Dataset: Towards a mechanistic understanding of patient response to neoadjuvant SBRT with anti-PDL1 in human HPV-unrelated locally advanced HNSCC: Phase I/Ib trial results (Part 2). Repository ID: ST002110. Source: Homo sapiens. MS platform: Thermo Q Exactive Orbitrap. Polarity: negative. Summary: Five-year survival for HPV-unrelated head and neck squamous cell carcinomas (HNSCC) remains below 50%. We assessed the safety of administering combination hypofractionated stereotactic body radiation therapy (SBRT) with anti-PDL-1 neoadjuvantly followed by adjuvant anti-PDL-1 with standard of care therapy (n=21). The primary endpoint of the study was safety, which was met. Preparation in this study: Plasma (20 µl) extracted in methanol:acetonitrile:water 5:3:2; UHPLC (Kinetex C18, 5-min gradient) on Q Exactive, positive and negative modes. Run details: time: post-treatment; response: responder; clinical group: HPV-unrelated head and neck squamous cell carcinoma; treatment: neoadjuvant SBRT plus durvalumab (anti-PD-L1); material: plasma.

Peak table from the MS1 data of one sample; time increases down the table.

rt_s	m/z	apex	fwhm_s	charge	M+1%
96	117.029	1.7e4	33	-	-
96	210.900	9.0e3	37	-	-
96	140.070	7.8e3	19	-	-
96	260.941	7.8e3	18	-	-
96	142.965	6.1e3	6	-	-
97	180.939	1.6e4	39	-	-
97	115.002	1.5e4	3	-	-
97	290.935	1.2e4	24	-	-
97	178.932	7.5e3	8	-	-
97	140.001	6.6e3	3	-	-
97	96.027	6.4e3	4	-	-
98	89.924	6.7e3	4	-	-
99	136.931	5.3e4	41	-	-
99	227.201	1.8e4	28	-	-
99	176.959	1.7e4	11	-	-
99	147.963	1.0e4	38	-	-
99	204.919	7.9e3	6	-	-
99	108.027	7.1e3	6	-	-
99	242.979	6.8e3	4	-	-
99	203.982	6.7e3	9	-	-
99	117.054	5.3e4	30	-	-
99	129.029	3.9e4	43	-	-
99	152.977	3.3e4	8	-	-
99	220.960	2.1e4	44	-	-
99	128.958	1.9e4	6	-	-
99	128.045	1.2e4	39	-	-
99	190.975	1.1e4	39	-	-
99	170.056	1.1e4	11	-	-
99	131.035	1.0e4	5	-	-
99	116.971	7.9e3	13	-	-
99	194.988	7.5e3	5	-	-
99	175.963	6.8e3	23	-	-
99	130.013	6.5e3	3	-	-
99	190.954	5.1e3	3	-	-
100	128.003	1.1e4	8	-	-
100	280.920	7.9e3	8	-	-
100	186.953	7.8e3	15	-	-
100	156.990	7.6e3	4	-	-
100	105.029	7.3e3	8	-	-
100	208.939	7.2e3	19	-	-
100	216.966	7.1e3	6	-	-
100	166.993	6.4e3	10	-	-
100	119.060	6.3e3	4	-	-
100	239.077	5.8e3	3	-	-
100	148.039	5.2e3	6	-	-
100	214.948	3.6e4	11	-	-
100	104.952	2.3e4	7	-	-
100	113.988	1.8e4	6	-	-
100	138.928	1.6e4	40	-	-
100	218.949	1.5e4	6	-	-
100	142.019	1.4e4	6	-	-
100	125.054	8.3e3	27	-	-
100	75.027	6.5e3	15	-	-
101	102.955	7.3e4	7	-	-
101	177.967	3.3e4	49	-	-
101	284.990	1.4e4	8	-	-
101	83.031	1.0e4	47	-	-
101	171.019	9.4e3	11	-	-
101	142.974	8.7e3	4	-	-
101	190.967	7.6e3	13	-	-
101	130.965	6.3e3	10	-	-
101	256.959	5.8e4	8	-	-
101	163.951	2.2e4	45	-	-
101	220.995	1.1e4	13	-	-
101	288.936	7.9e3	11	-	-
101	210.925	7.4e3	17	-	-
102	218.006	3.2e4	41	-	-
102	180.972	1.7e4	5	-	-
102	207.941	1.7e4	41	-	-
102	232.914	9.3e3	6	-	-
102	142.995	9.1e3	8	-	-
102	116.070	6.7e3	9	-	-
102	146.996	6.7e3	16	-	-
102	126.934	5.9e3	3	-	-
102	164.926	1.1e5	11	-	-
102	242.943	8.2e4	6	-	-
102	235.973	4.9e4	48	-	-
102	178.942	4.8e4	39	-	-
102	73.039	4.2e4	41	-	-
102	166.923	3.8e4	10	-	-
102	203.990	3.7e4	40	-	-
102	221.957	2.9e4	49	-	-
102	270.975	2.9e4	8	-	-
102	73.015	2.8e4	39	-	-
102	178.948	2.6e4	11	-	-
102	304.914	2.4e4	6	-	-
102	218.982	2.4e4	11	-	-
102	149.936	2.3e4	39	-	-
102	192.964	2.3e4	38	-	-
102	276.919	1.8e4	10	-	-
102	310.931	1.8e4	5	-	-
102	157.011	1.8e4	7	-	-
102	332.945	1.7e4	10	-	-
102	282.936	1.7e4	7	-	-
102	114.038	1.6e4	39	-	-
102	126.018	1.4e4	53	-	-
102	196.910	1.4e4	41	-	-
102	204.966	1.3e4	12	-	-
102	88.011	1.2e4	24	-	-
102	162.933	1.1e4	43	-	-
102	324.946	1.1e4	8	-	-
102	246.886	9.6e3	9	-	-
102	302.952	9.5e3	10	-	-
102	119.946	9.5e3	11	-	-
102	171.001	9.4e3	6	-	-
102	158.955	9.3e3	8	-	-
102	115.989	9.3e3	30	-	-
102	213.185	9.0e3	33	-	-
102	144.029	8.0e3	10	-	-
102	161.947	8.0e3	15	-	-
102	137.939	7.7e3	3	-	-
102	346.961	7.1e3	8	-	-
102	183.015	6.8e3	15	-	-
102	189.979	6.7e3	4	-	-
102	386.917	6.7e3	2	-	-
102	280.989	6.5e3	8	-	-
102	159.040	6.3e3	7	-	-
102	167.045	5.9e3	4	-	-
102	299.006	5.8e3	5	-	-
103	318.929	3.0e4	10	-	-
103	206.979	1.7e4	11	-	-
103	346.993	1.3e4	29	-	-
103	191.945	1.2e4	7	-	-
103	232.972	1.0e4	10	-	-
103	131.070	8.4e4	2	-	-
103	101.034	7.5e4	38	-	-
104	95.024	2.0e5	38	-	-
104	137.023	2.0e5	2	-	-
104	143.070	1.9e5	1	-	-
104	136.050	1.8e5	4	-	-
104	271.070	1.8e5	1	-	-
104	65.013	1.7e5	57	-	-
104	122.035	1.5e5	6	-	-
104	72.008	1.4e5	29	-	-
104	107.024	1.3e5	52	-	-
104	298.807	1.1e5	44	-	-
104	125.034	1.0e5	50	-	-
104	114.018	9.7e4	37	-	-
104	127.050	8.2e4	2	-	-
104	87.018	7.4e4	17	-	-
104	100.003	6.8e4	53	-	-
104	193.910	6.7e4	38	-	-
104	140.045	6.1e4	13	-	-
104	98.034	5.3e4	6	-	-
104	137.034	5.1e4	54	-	-
104	164.045	5.1e4	5	-	-
104	92.973	4.6e4	14	-	-
104	183.926	4.5e4	42	-	-
104	112.039	4.3e4	5	-	-
104	81.044	3.6e4	1	-	-
104	166.061	3.4e4	3	-	-
104	94.028	3.2e4	4	-	-
104	204.066	2.1e5	1	-	-
104	245.102	2.0e5	2	-	-
104	101.059	1.8e5	2	-	-
104	201.112	1.8e5	5	-	-
104	225.113	1.7e5	2	-	-
104	189.112	1.7e5	2	-	-
104	145.086	1.7e5	2	-	-
104	275.150	1.4e5	1	-	-
104	225.069	1.2e5	1	-	-
104	275.131	1.2e5	4	-	-
104	247.119	1.2e5	1	-	-
104	253.106	1.1e5	4	-	-
104	283.119	1.1e5	3	-	-
104	443.192	1.1e5	1	-	-
104	270.135	1.0e5	1	-	-
104	225.059	9.3e4	2	-	-
104	160.934	8.0e4	2	-	-
104	273.134	7.7e4	2	-	-
104	209.081	7.6e4	2	-	-
104	113.023	7.3e4	4	-	-
104	71.012	6.0e4	6	-	-
104	118.926	5.3e4	2	-	-
104	65.997	4.9e4	5	-	-
104	156.065	3.0e4	3	-	-
104	213.077	2.0e5	2	-	-
104	495.223	1.7e5	2	-	-
104	303.145	1.7e5	1	-	-
104	190.948	1.7e5	1	-	-
104	541.265	1.4e5	2	-	-
104	183.102	1.2e5	8	-	-
104	128.991	1.2e5	1	-	-
104	733.333	1.2e5	3	-	-
104	175.024	1.1e5	3	-	-
104	223.097	1.1e5	1	-	-
104	207.065	9.3e4	2	-	-
104	197.081	9.1e4	2	-	-
104	153.091	8.7e4	1	-	-
104	195.066	8.6e4	3	-	-
104	81.031	7.2e4	3	-	-
104	285.135	6.8e4	2	-	-
104	583.254	6.7e4	2	-	-
104	241.107	6.4e4	2	-	-
104	361.223	5.6e4	2	-	-
104	181.086	5.4e4	3	-	-
104	146.071	4.4e4	1	-	-
104	133.039	4.1e4	5	-	-
104	155.107	3.3e4	4	-	-
105	79.955	2.0e5	2	-	-
